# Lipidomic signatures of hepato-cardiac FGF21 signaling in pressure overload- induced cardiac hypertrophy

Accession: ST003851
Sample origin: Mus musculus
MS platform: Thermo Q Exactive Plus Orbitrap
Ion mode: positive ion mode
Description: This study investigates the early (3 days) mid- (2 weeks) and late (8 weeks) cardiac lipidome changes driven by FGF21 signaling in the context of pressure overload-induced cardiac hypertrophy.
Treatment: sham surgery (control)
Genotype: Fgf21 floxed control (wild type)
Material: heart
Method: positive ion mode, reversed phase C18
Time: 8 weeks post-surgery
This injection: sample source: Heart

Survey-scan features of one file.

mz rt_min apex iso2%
223.1554 15.66 8.0e5 -
188.1648 15.66 6.9e5 -
1022.8744 15.69 1.4e6 -
252.1788 15.69 8.0e5 -
293.2451 15.69 7.2e5 -
528.4117 15.72 2.4e6 -
748.5430 15.72 2.3e6 -
222.1678 15.72 1.3e6 -
284.1969 15.72 7.8e5 -
224.1869 15.72 7.7e5 -
162.1125 15.75 1.5e6 -
950.8167 15.81 1.9e6 -
268.2383 15.87 7.8e5 -
346.2967 15.87 7.4e5 -
168.1215 15.90 6.9e5 -
285.2173 15.90 6.4e5 -
340.3939 15.93 1.0e6 -
236.2122 15.93 8.6e5 -
193.1612 15.96 6.8e5 -
236.1397 15.96 6.5e5 -
187.1233 16.02 7.6e5 -
661.4938 16.05 1.0e6 -
313.2122 16.05 6.5e5 -
291.2373 16.08 7.5e5 -
305.2450 16.14 7.4e5 -
284.2123 16.14 7.0e5 -
162.1126 16.17 1.5e6 -
705.5201 16.17 1.0e6 -
178.0865 16.17 7.8e5 -
155.1545 16.20 7.4e5 -
529.4149 16.23 6.9e5 -
193.0974 16.26 7.2e5 -
162.1124 16.32 1.5e6 -
222.1678 16.32 1.1e6 -
242.1500 16.32 7.1e5 -
178.1077 16.35 9.4e5 -
284.1969 16.38 7.4e5 -
307.2129 16.41 8.1e5 -
291.2372 16.41 5.8e5 -
236.1397 16.44 6.6e5 -
228.1345 16.47 8.2e5 -
793.5726 16.47 6.9e5 -
270.1965 16.47 6.4e5 -
482.4057 16.47 6.0e5 -
262.2027 16.50 8.8e5 -
168.1215 16.50 7.4e5 -
221.2014 16.53 6.0e5 -
224.1838 16.58 1.0e6 -
188.1647 16.58 7.9e5 -
162.1126 16.61 1.5e6 -
202.1189 16.64 9.3e5 -
152.1265 16.64 7.2e5 -
236.1949 16.64 7.2e5 -
269.1762 16.64 6.1e5 -
263.1391 16.67 6.7e5 -
152.1436 16.70 7.4e5 -
310.2125 16.70 7.1e5 -
202.1077 16.70 6.7e5 -
284.2122 16.73 7.9e5 -
197.2015 16.73 7.0e5 -
223.1554 16.79 8.0e5 -
272.1970 16.82 6.3e5 -
305.2450 16.88 6.6e5 -
295.2492 16.88 6.5e5 -
311.1965 16.91 1.6e6 -
213.1680 16.91 9.1e5 -
159.1211 16.91 7.1e5 -
157.1700 16.94 9.0e5 -
269.1972 16.94 8.4e5 -
256.1657 16.94 7.7e5 -
298.2126 16.94 5.9e5 -
242.1500 16.97 7.5e5 -
236.2122 16.97 6.8e5 -
315.2544 16.97 6.7e5 -
198.1855 17.00 1.5e6 -
193.0974 17.00 6.9e5 -
284.2525 17.12 7.5e5 -
162.1126 17.15 1.6e6 -
313.2122 17.15 9.1e5 -
152.1265 17.15 6.2e5 -
272.1970 17.18 7.2e5 -
197.1845 17.18 7.2e5 -
279.1816 17.21 7.5e5 -
272.2122 17.21 6.8e5 -
170.1290 17.21 6.3e5 -
211.1556 17.23 6.2e5 -
237.1236 17.26 9.3e5 -
215.1837 17.29 1.6e6 -
193.0974 17.29 8.1e5 -
202.1077 17.29 7.5e5 -
236.1950 17.29 6.6e5 -
308.1969 17.32 7.5e5 -
152.1436 17.32 6.7e5 -
318.2177 17.32 6.5e5 -
257.1496 17.35 8.2e5 -
348.2952 17.35 7.1e5 -
168.1215 17.35 7.1e5 -
338.3418 17.35 6.0e5 -
205.1615 17.38 6.8e5 -
159.1130 17.41 7.6e5 -
